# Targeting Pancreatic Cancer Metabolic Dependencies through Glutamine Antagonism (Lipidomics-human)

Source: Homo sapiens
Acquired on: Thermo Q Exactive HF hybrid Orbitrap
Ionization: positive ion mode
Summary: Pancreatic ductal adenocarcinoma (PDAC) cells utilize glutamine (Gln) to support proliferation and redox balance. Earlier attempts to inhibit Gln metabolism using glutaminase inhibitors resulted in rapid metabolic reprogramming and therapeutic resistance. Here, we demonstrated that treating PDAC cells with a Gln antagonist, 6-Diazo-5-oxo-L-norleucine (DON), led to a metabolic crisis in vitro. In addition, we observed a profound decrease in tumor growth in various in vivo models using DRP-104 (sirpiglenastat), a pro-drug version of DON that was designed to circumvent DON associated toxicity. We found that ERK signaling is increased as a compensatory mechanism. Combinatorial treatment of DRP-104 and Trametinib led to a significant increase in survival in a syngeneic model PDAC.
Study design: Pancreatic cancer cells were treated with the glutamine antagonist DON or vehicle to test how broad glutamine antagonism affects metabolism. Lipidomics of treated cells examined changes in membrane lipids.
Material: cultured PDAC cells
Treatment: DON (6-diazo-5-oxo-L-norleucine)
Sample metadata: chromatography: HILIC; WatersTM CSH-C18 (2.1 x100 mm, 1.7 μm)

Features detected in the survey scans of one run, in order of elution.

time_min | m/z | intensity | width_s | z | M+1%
24.82 | 121.5076 | 6.2e4 | 11 | - | -
24.82 | 129.3011 | 6.1e4 | 17 | - | -
24.82 | 594.8021 | 5.8e4 | 7 | - | -
24.82 | 84.9641 | 5.5e4 | 9 | - | -
24.82 | 121.4626 | 5.3e4 | 17 | - | -
24.82 | 77.7609 | 5.3e4 | 19 | - | -
24.82 | 844.7745 | 4.2e4 | 10 | - | -
24.82 | 853.7926 | 4.2e4 | 14 | - | -
24.82 | 77.7537 | 4.1e4 | 20 | - | -
24.82 | 226.9045 | 3.9e4 | 24 | - | -
24.82 | 398.8846 | 3.9e4 | 21 | - | -
24.82 | 426.8679 | 3.6e4 | 14 | - | -
24.82 | 121.4846 | 3.5e4 | 17 | - | -
24.82 | 214.0285 | 3.4e4 | 28 | - | -
24.82 | 104.0088 | 3.2e4 | 16 | - | -
24.82 | 121.4976 | 3.2e4 | 17 | - | -
24.82 | 484.8426 | 3.2e4 | 12 | - | -
24.82 | 488.8685 | 3.2e4 | 17 | - | -
24.82 | 496.8183 | 3.0e4 | 22 | - | -
24.82 | 162.9534 | 2.8e4 | 32 | - | -
24.82 | 121.4654 | 2.5e4 | 27 | - | -
24.82 | 77.7028 | 2.5e4 | 27 | - | -
24.82 | 740.7829 | 2.4e4 | 12 | - | -
24.82 | 226.9360 | 2.2e4 | 9 | - | -
24.82 | 121.3931 | 2.2e4 | 14 | - | -
24.84 | 614.8099 | 1.9e5 | 15 | - | -
24.84 | 716.8286 | 1.9e5 | 15 | - | -
24.84 | 393.8636 | 1.8e5 | 15 | - | -
24.84 | 414.8495 | 1.7e5 | 21 | - | -
24.84 | 77.7373 | 1.2e5 | 8 | - | -
24.84 | 334.8645 | 1.2e5 | 24 | - | -
24.84 | 319.9032 | 8.0e4 | 17 | - | -
24.84 | 359.2397 | 7.6e4 | 70 | - | -
24.84 | 121.5020 | 7.6e4 | 25 | - | -
24.84 | 561.8282 | 7.1e4 | 10 | - | -
24.84 | 454.8419 | 7.0e4 | 19 | - | -
24.84 | 778.8292 | 6.3e4 | 10 | - | -
24.84 | 286.9279 | 6.2e4 | 27 | - | -
24.84 | 760.7918 | 5.5e4 | 15 | - | -
24.84 | 559.8551 | 5.5e4 | 18 | - | -
24.84 | 968.7747 | 5.5e4 | 13 | - | -
24.84 | 665.8190 | 5.1e4 | 16 | - | -
24.84 | 121.4930 | 4.8e4 | 8 | - | -
24.84 | 603.8192 | 4.6e4 | 21 | - | -
24.84 | 652.7569 | 4.2e4 | 39 | - | -
24.84 | 332.8520 | 4.0e4 | 22 | - | -
24.84 | 718.7995 | 3.9e4 | 14 | - | -
24.84 | 121.4914 | 3.8e4 | 21 | - | -
24.84 | 261.1307 | 3.7e4 | 15 | - | -
24.84 | 142.1339 | 3.7e4 | 19 | - | -
24.84 | 780.8012 | 3.5e4 | 28 | - | -
24.84 | 105.9540 | 3.4e4 | 14 | - | -
24.84 | 121.4552 | 2.9e4 | 26 | - | -
24.84 | 77.7556 | 2.8e4 | 27 | - | -
24.84 | 77.7404 | 2.6e4 | 19 | - | -
24.84 | 206.9433 | 2.6e4 | 33 | - | -
24.84 | 77.7579 | 2.5e4 | 8 | - | -
24.84 | 121.4959 | 2.5e4 | 29 | - | -
24.84 | 928.7568 | 2.4e4 | 18 | - | -
24.84 | 352.8994 | 2.3e4 | 26 | - | -
24.84 | 862.8109 | 2.3e4 | 9 | - | -
24.86 | 121.4596 | 1.9e5 | 21 | - | -
24.86 | 466.8416 | 1.9e5 | 8 | - | -
24.86 | 413.8592 | 1.7e5 | 15 | - | -
24.86 | 77.7597 | 1.7e5 | 9 | - | -
24.86 | 764.7376 | 1.5e5 | 17 | - | -
24.86 | 435.8543 | 1.3e5 | 13 | - | -
24.86 | 738.8106 | 1.2e5 | 18 | - | -
24.86 | 77.7710 | 1.2e5 | 11 | - | -
24.86 | 499.8276 | 1.2e5 | 14 | - | -
24.86 | 581.8364 | 1.1e5 | 13 | - | -
24.86 | 128.6064 | 1.1e5 | 22 | - | -
24.86 | 466.8544 | 8.0e4 | 17 | - | -
24.86 | 121.4375 | 7.6e4 | 23 | - | -
24.86 | 884.7922 | 7.0e4 | 17 | - | -
24.86 | 348.8779 | 6.7e4 | 24 | - | -
24.86 | 519.8368 | 6.6e4 | 13 | - | -
24.86 | 142.9669 | 6.4e4 | 15 | - | -
24.86 | 586.7849 | 6.1e4 | 18 | - | -
24.86 | 455.8639 | 5.7e4 | 18 | - | -
24.86 | 572.8057 | 5.0e4 | 24 | - | -
24.86 | 356.8554 | 4.6e4 | 19 | - | -
24.86 | 486.1107 | 4.5e4 | 28 | - | -
24.86 | 77.7652 | 4.4e4 | 18 | - | -
24.86 | 352.8753 | 3.9e4 | 28 | - | -
24.86 | 378.8787 | 3.7e4 | 23 | - | -
24.86 | 121.4161 | 3.7e4 | 16 | - | -
24.86 | 848.7196 | 3.7e4 | 18 | - | -
24.86 | 203.2744 | 3.7e4 | 30 | - | -
24.86 | 976.6668 | 3.5e4 | 22 | - | -
24.86 | 784.7338 | 3.5e4 | 22 | - | -
24.86 | 390.8552 | 3.5e4 | 19 | - | -
24.86 | 77.7820 | 3.4e4 | 15 | - | -
24.86 | 77.7543 | 3.2e4 | 10 | - | -
24.86 | 791.7913 | 3.1e4 | 17 | - | -
24.86 | 121.4864 | 2.7e4 | 28 | - | -
24.86 | 121.5477 | 2.6e4 | 22 | - | -
24.86 | 425.8584 | 2.6e4 | 9 | - | -
24.86 | 266.8804 | 2.6e4 | 24 | - | -
24.86 | 645.8096 | 2.6e4 | 11 | - | -
